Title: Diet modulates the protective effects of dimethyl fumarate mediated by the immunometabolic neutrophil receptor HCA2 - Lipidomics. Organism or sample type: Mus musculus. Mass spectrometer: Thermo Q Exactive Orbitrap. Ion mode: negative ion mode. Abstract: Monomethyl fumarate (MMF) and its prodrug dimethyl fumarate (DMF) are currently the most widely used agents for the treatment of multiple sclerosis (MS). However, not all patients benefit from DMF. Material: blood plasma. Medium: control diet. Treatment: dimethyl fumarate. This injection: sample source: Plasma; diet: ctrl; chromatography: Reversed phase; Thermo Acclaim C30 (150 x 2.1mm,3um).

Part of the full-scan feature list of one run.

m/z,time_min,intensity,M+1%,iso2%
1300.493,15.40,9.7e4,-,-
794.609,15.40,9.6e4,62,-
944.560,15.40,9.2e4,-,-
620.600,15.40,6.1e4,52,-
814.555,15.40,5.8e4,-,-
1368.482,15.40,5.7e4,-,-
872.582,15.40,5.3e4,-,-
882.541,15.40,4.8e4,-,-
1436.464,15.40,4.5e4,-,-
841.574,15.40,4.2e4,-,-
910.658,15.44,4.9e5,60,-
664.591,15.44,4.2e5,52,15
872.690,15.44,4.0e5,46,-
750.547,15.44,2.9e5,49,-
968.715,15.44,2.3e5,62,-
1076.838,15.44,2.3e5,66,29
890.631,15.44,1.8e5,62,-
978.647,15.44,1.1e5,69,-
1046.634,15.44,5.5e4,96,-
1114.621,15.44,5.1e4,-,-
378.154,15.44,3.9e4,-,-
814.680,15.50,5.0e5,52,16
866.630,15.50,3.8e5,50,-
912.673,15.50,3.0e5,-,-
850.654,15.50,1.5e5,58,40
1255.572,15.50,1.1e5,-,-
1483.584,15.50,8.1e4,78,-
934.618,15.50,7.8e4,71,-
1739.350,15.50,7.4e4,-,-
880.692,15.50,7.3e4,-,-
1806.330,15.50,7.2e4,106,-
1874.314,15.50,6.4e4,-,-
1670.353,15.50,6.0e4,108,-
1002.607,15.50,5.0e4,87,-
1942.303,15.50,5.0e4,104,86
1418.564,15.50,4.3e4,-,-
1070.594,15.50,4.3e4,-,-
2147.267,15.50,4.2e4,-,-
1129.628,15.55,7.5e5,58,35
1197.616,15.55,5.7e5,64,35
1265.602,15.55,4.6e5,62,33
1333.590,15.55,3.8e5,59,38
1401.578,15.55,2.6e5,63,42
1469.566,15.55,1.9e5,69,43
814.600,15.55,1.6e5,48,-
1537.554,15.55,1.4e5,61,-
983.623,15.55,1.4e5,-,-
1119.596,15.55,1.3e5,-,-
1347.607,15.55,1.3e5,66,-
1415.594,15.55,1.1e5,-,-
1161.739,15.55,9.7e4,56,-
1605.542,15.55,9.6e4,58,-
1391.547,15.55,8.2e4,80,85
1323.559,15.55,8.1e4,-,-
1189.589,15.55,7.8e4,39,72
1325.563,15.55,7.6e4,-,-
1459.535,15.55,7.5e4,66,-
1673.529,15.55,6.6e4,54,51
1280.622,15.55,6.5e4,-,-
1876.318,15.55,6.3e4,-,-
1282.586,15.55,6.0e4,77,-
1527.524,15.55,5.9e4,70,-
1214.600,15.55,5.8e4,-,-
1259.584,15.55,5.6e4,-,-
1350.573,15.55,5.6e4,56,-
1595.510,15.55,5.4e4,-,-
1123.613,15.55,5.3e4,-,-
1011.646,15.55,5.1e4,-,-
1619.555,15.55,5.0e4,-,-
2012.298,15.55,4.9e4,-,-
1055.624,15.55,4.6e4,-,-
987.637,15.55,4.6e4,-,-
1079.634,15.55,4.4e4,68,-
895.666,15.55,4.4e4,-,-
1687.546,15.55,4.0e4,-,-
908.679,15.55,3.9e4,-,-
1327.570,15.55,3.8e4,-,-
1551.570,15.58,6.3e4,89,-
944.677,15.58,6.2e4,71,-
980.664,15.58,5.4e4,-,-
1395.556,15.58,4.2e4,-,-
824.470,15.58,4.0e4,-,-
1213.646,15.58,3.9e4,-,-
957.742,15.63,7.5e4,78,-
1461.542,15.63,5.3e4,47,-
792.594,15.65,1.5e5,50,-
594.585,15.65,9.5e4,-,-
1383.876,15.65,9.4e4,83,-
698.632,15.65,9.0e4,38,-
652.627,15.65,8.4e4,48,-
804.577,15.65,7.5e4,53,-
1700.882,15.65,6.3e4,-,-
668.623,15.65,5.1e4,-,-
1451.867,15.65,4.6e4,101,-
1564.911,15.68,2.0e5,82,38
640.591,15.68,1.2e5,35,-
1632.895,15.68,8.2e4,117,-
822.604,15.68,6.5e4,67,-
795.612,15.68,5.7e4,-,-
589.903,15.68,5.1e4,-,-
660.874,15.68,4.1e4,-,-
700.605,15.71,4.8e5,-,-
864.616,15.71,2.5e5,63,-
727.624,15.71,2.2e5,55,-
778.620,15.71,7.5e4,46,-
703.607,15.71,6.5e4,-,-
1416.597,15.71,6.5e4,-,-
842.631,15.71,6.2e4,-,-
754.660,15.71,5.9e4,-,-
932.604,15.71,5.4e4,59,-
824.616,15.71,4.5e4,-,-
828.531,15.71,4.0e4,-,-
886.658,15.76,6.9e5,56,18
833.679,15.76,5.0e5,53,13
939.683,15.76,4.1e5,60,18
1007.671,15.76,2.5e5,57,19
1075.658,15.76,2.0e5,55,19
637.592,15.76,1.8e5,-,-
752.563,15.76,1.8e5,52,-
1143.645,15.76,1.7e5,53,-
811.672,15.76,1.7e5,-,-
954.646,15.76,1.5e5,50,16
1211.633,15.76,1.4e5,64,-
1279.619,15.76,1.3e5,-,-
726.548,15.76,1.2e5,45,-
901.666,15.76,1.1e5,46,-
970.732,15.76,9.6e4,70,-
1022.634,15.76,8.3e4,60,-
773.656,15.76,7.6e4,48,-
591.586,15.76,7.5e4,-,-
1090.622,15.76,6.9e4,73,-
654.583,15.76,6.0e4,-,-
1037.640,15.76,5.9e4,-,-
1039.725,15.76,5.6e4,-,-
944.718,15.76,5.0e4,-,-
826.639,15.76,4.3e4,-,-
1105.625,15.76,4.3e4,-,-
958.811,15.76,4.0e4,-,-
1038.720,15.76,4.0e4,-,-
854.677,15.79,6.4e5,54,-
678.608,15.79,4.7e5,45,-
782.610,15.79,4.4e5,53,17
808.671,15.79,3.1e5,49,-
632.601,15.79,3.0e5,54,-
1036.757,15.79,1.7e5,68,-
668.578,15.79,1.4e5,47,-
695.598,15.79,1.1e5,46,-
922.660,15.79,1.1e5,-,-
790.600,15.79,1.0e5,-,-
692.623,15.79,9.3e4,45,-
744.595,15.79,9.3e4,39,-
850.599,15.79,8.3e4,55,-
969.653,15.79,8.0e4,40,-
990.750,15.79,7.0e4,64,-
918.589,15.79,6.2e4,-,-
1104.743,15.79,6.0e4,-,-
986.576,15.79,5.3e4,-,-
1158.609,15.79,5.0e4,75,-
782.835,15.79,4.9e4,-,-
885.713,15.79,4.8e4,-,-
605.890,15.79,4.6e4,-,-
1054.562,15.79,4.2e4,-,-
924.675,15.79,4.2e4,-,-
1226.593,15.79,3.9e4,-,-
812.667,15.82,3.0e5,47,-
856.627,15.82,2.3e5,49,-
892.646,15.82,1.2e5,54,-
924.615,15.82,5.6e4,59,-
874.867,15.82,4.6e4,-,-
884.603,15.86,9.0e4,66,-
952.591,15.86,4.9e4,-,-
928.838,15.86,4.7e4,-,-
673.878,15.86,4.2e4,-,-
1020.579,15.86,4.2e4,-,-
875.658,15.86,4.1e4,-,-
674.588,15.88,6.6e5,42,32
701.608,15.88,4.6e5,44,-
816.616,15.88,4.2e5,52,-
752.604,15.88,1.2e5,-,-
798.598,15.88,9.5e4,52,-
918.664,15.88,9.2e4,54,-
800.518,15.88,8.7e4,-,-
1010.574,15.88,6.3e4,-,-
806.610,15.93,5.5e5,53,-
946.692,15.93,1.6e5,41,-
848.643,15.93,1.4e5,-,-
728.645,15.93,1.3e5,-,-
874.598,15.93,1.2e5,54,-
932.794,15.93,9.7e4,-,-
1607.556,15.93,9.1e4,-,-
882.663,15.93,8.7e4,-,-
942.584,15.93,6.4e4,-,-
1675.543,15.93,6.4e4,58,-
791.602,15.93,4.8e4,-,-
1321.589,15.95,6.8e5,61,21
890.696,15.95,6.8e5,53,15
1389.576,15.95,5.0e5,67,23
877.703,15.95,4.2e5,63,14
1714.339,15.95,3.6e5,105,66
1782.327,15.95,3.6e5,99,61
1457.564,15.95,3.5e5,69,28
903.637,15.95,3.4e5,52,35
1107.599,15.95,2.9e5,53,45
1131.643,15.95,2.7e5,67,-
1267.618,15.95,2.5e5,54,-
1525.553,15.95,2.5e5,68,29
1199.631,15.95,2.5e5,63,17
995.667,15.95,2.4e5,62,-
958.685,15.95,2.2e5,49,-
862.668,15.95,2.1e5,50,-
2054.273,15.95,2.1e5,115,65
1175.586,15.95,2.1e5,58,59
1066.627,15.95,1.9e5,44,-
794.608,15.95,1.8e5,-,-
830.673,15.95,1.8e5,-,-
1335.606,15.95,1.7e5,69,-
880.668,15.95,1.7e5,-,-
1311.560,15.95,1.7e5,73,48
930.655,15.95,1.5e5,53,-
1270.588,15.95,1.3e5,68,-
1379.548,15.95,1.3e5,71,59
1338.577,15.95,1.2e5,55,-
2190.240,15.95,1.1e5,140,99
1539.569,15.95,1.1e5,-,-
2258.233,15.95,1.0e5,93,51
945.689,15.95,1.0e5,-,-
784.669,15.95,1.0e5,-,-
1406.566,15.95,9.5e4,70,-
1026.674,15.95,9.4e4,-,-
840.615,15.95,9.2e4,-,-
1515.523,15.95,8.8e4,-,-
2136.271,15.95,8.3e4,58,-
1661.530,15.95,8.1e4,86,-
975.636,15.95,7.6e4,-,-
1221.821,15.95,7.4e4,-,-
1247.582,15.95,7.3e4,-,-
1325.578,15.95,6.9e4,-,-
1297.626,15.95,6.4e4,-,-
1933.319,15.95,6.0e4,-,-
1529.540,15.95,5.8e4,-,-
2068.291,15.95,5.5e4,132,-
1112.614,15.95,4.9e4,-,-
1316.574,15.95,4.9e4,-,-
1124.588,15.95,4.8e4,-,-
2204.259,15.95,4.8e4,132,-
1349.620,15.95,4.5e4,-,-
1229.637,15.95,4.5e4,-,-
1281.632,15.95,4.3e4,-,-
1044.626,15.95,4.3e4,-,-
884.676,15.95,4.1e4,-,-
1365.614,15.95,4.0e4,-,-
2139.256,15.95,4.0e4,-,-
1646.353,16.02,4.0e5,107,60
835.650,16.02,3.4e5,53,38
652.590,16.02,3.4e5,38,-
1039.612,16.02,3.0e5,55,48
971.624,16.02,2.8e5,59,45
868.690,16.02,2.7e5,45,-
1918.299,16.02,2.7e5,120,72
1063.655,16.02,2.6e5,61,-
1850.311,16.02,2.6e5,130,69
1986.288,16.02,2.3e5,109,75
606.584,16.02,2.3e5,44,-
928.683,16.02,1.9e5,28,-
998.642,16.02,1.6e5,52,-
1593.539,16.02,1.5e5,65,36
1134.617,16.02,1.4e5,69,-
1202.604,16.02,1.4e5,55,-
896.677,16.02,1.4e5,47,-
2122.261,16.02,1.4e5,118,104
822.687,16.02,8.1e4,-,-
889.706,16.02,7.8e4,-,-
2000.299,16.02,6.9e4,86,-
696.616,16.02,6.9e4,-,-
898.589,16.02,6.7e4,-,-
2044.242,16.02,6.4e4,86,104
796.623,16.02,6.4e4,-,-
642.561,16.02,6.1e4,-,-
786.601,16.02,5.8e4,-,-
1093.665,16.02,5.7e4,-,-
1025.678,16.02,5.6e4,-,-
936.676,16.02,5.4e4,-,-
650.612,16.02,5.3e4,-,-
1908.263,16.02,5.1e4,120,-
2327.225,16.02,5.0e4,-,-
1976.250,16.02,5.0e4,141,-
1610.529,16.02,4.8e4,-,-
997.629,16.02,4.5e4,-,-
957.691,16.02,4.1e4,-,-
481.464,16.02,4.0e4,-,-
1145.658,16.02,4.0e4,-,-
1417.607,16.02,3.9e4,-,-
866.631,16.06,2.8e5,58,-
1243.574,16.06,2.0e5,49,46
1403.592,16.06,1.9e5,73,-
1471.581,16.06,1.5e5,59,-
728.560,16.06,1.2e5,-,-
1447.535,16.06,1.1e5,65,50
853.642,16.06,7.6e4,-,-
1179.598,16.06,7.2e4,-,-
1161.653,16.06,6.2e4,72,-
934.615,16.06,6.1e4,-,-
1133.602,16.06,5.6e4,-,-
2113.230,16.06,5.5e4,95,-
1542.539,16.06,5.5e4,-,-
1517.521,16.06,5.1e4,-,-
1608.560,16.06,5.0e4,-,-
966.578,16.06,4.9e4,-,-
1519.533,16.06,4.9e4,-,-
1729.514,16.06,4.5e4,-,-
1651.496,16.06,4.4e4,-,-
1065.618,16.06,4.2e4,-,-
1111.608,16.09,7.4e4,-,-
1474.552,16.09,7.1e4,70,-
541.464,16.09,6.4e4,-,-
1583.507,16.09,6.0e4,77,-
1540.575,16.09,5.4e4,-,-
858.639,16.12,7.2e4,-,-
757.626,16.12,4.0e4,-,-
1053.765,16.14,1.0e5,65,26
668.623,16.14,8.7e4,43,-
944.602,16.17,1.6e5,57,13
920.677,16.17,1.4e5,63,-
1148.566,16.17,6.9e4,55,-
876.614,16.19,2.7e5,53,14
1012.590,16.19,1.2e5,59,-
1080.576,16.19,8.4e4,61,-
730.578,16.19,7.9e4,-,-
498.786,16.19,7.8e4,-,-
1216.550,16.19,5.2e4,66,-
352.854,16.19,5.1e4,-,-
500.786,16.19,5.0e4,-,-
859.663,16.23,5.8e5,55,15
978.652,16.23,2.4e5,59,21
886.703,16.23,1.4e5,60,23
856.693,16.23,1.2e5,-,-
770.610,16.23,9.2e4,42,-
1090.854,16.23,8.8e4,75,30
1046.641,16.23,8.7e4,55,21
958.577,16.23,6.6e4,44,109
926.619,16.23,5.2e4,-,-
956.655,16.23,4.9e4,69,-
924.616,16.23,4.7e4,-,-
1114.630,16.23,4.5e4,62,-
366.870,16.23,3.9e4,-,-
874.703,16.25,7.4e5,56,19
828.698,16.25,4.9e5,52,15
678.608,16.25,4.4e5,42,11
632.602,16.25,2.9e5,43,17
942.691,16.25,1.9e5,56,21
842.637,16.25,1.8e5,-,-
693.549,16.25,1.5e5,43,-
864.675,16.25,1.4e5,63,49
924.674,16.25,1.2e5,-,-
695.598,16.25,1.2e5,43,-
668.579,16.25,1.1e5,47,36
1056.745,16.25,8.5e4,70,-
894.664,16.25,7.8e4,50,-
891.694,16.25,7.3e4,-,-
968.601,16.25,6.5e4,61,-
384.936,16.25,5.5e4,-,-
1010.679,16.25,4.9e4,-,-
1028.548,16.25,4.2e4,-,-
756.595,16.29,4.6e5,43,-
900.612,16.29,1.2e5,54,-
824.583,16.29,1.1e5,46,-
1036.588,16.29,5.7e4,52,-
892.570,16.29,5.5e4,44,-
1104.577,16.29,4.6e4,54,-
630.888,16.29,4.6e4,-,-
910.623,16.29,4.0e4,-,-
833.627,16.32,1.1e5,-,-
646.859,16.32,9.2e4,-,-
714.846,16.32,7.5e4,-,-
1510.943,16.32,5.5e4,87,42
922.695,16.36,2.2e5,55,-
990.682,16.36,4.2e4,64,-
784.627,16.38,1.5e5,39,-
820.649,16.38,1.1e5,62,-
512.802,16.38,1.1e5,-,-
514.803,16.38,5.6e4,-,-
859.576,16.41,7.6e4,59,-
723.597,16.44,2.6e5,54,12
874.599,16.44,1.6e5,52,-
791.585,16.44,1.3e5,54,-
1010.574,16.44,7.7e4,59,-
1078.562,16.44,6.7e4,59,-
666.644,16.44,6.2e4,-,-
1146.549,16.44,4.9e4,53,-
927.562,16.44,4.7e4,-,-
608.601,16.44,4.7e4,-,-
995.550,16.44,4.6e4,48,-
873.705,16.44,4.5e4,-,-
972.742,16.44,4.4e4,64,-
1214.537,16.44,4.1e4,-,-
806.609,16.46,7.5e5,53,-
732.595,16.46,2.1e5,47,-
1018.747,16.46,1.1e5,48,-
942.587,16.46,1.0e5,55,-
678.643,16.46,8.5e4,47,-
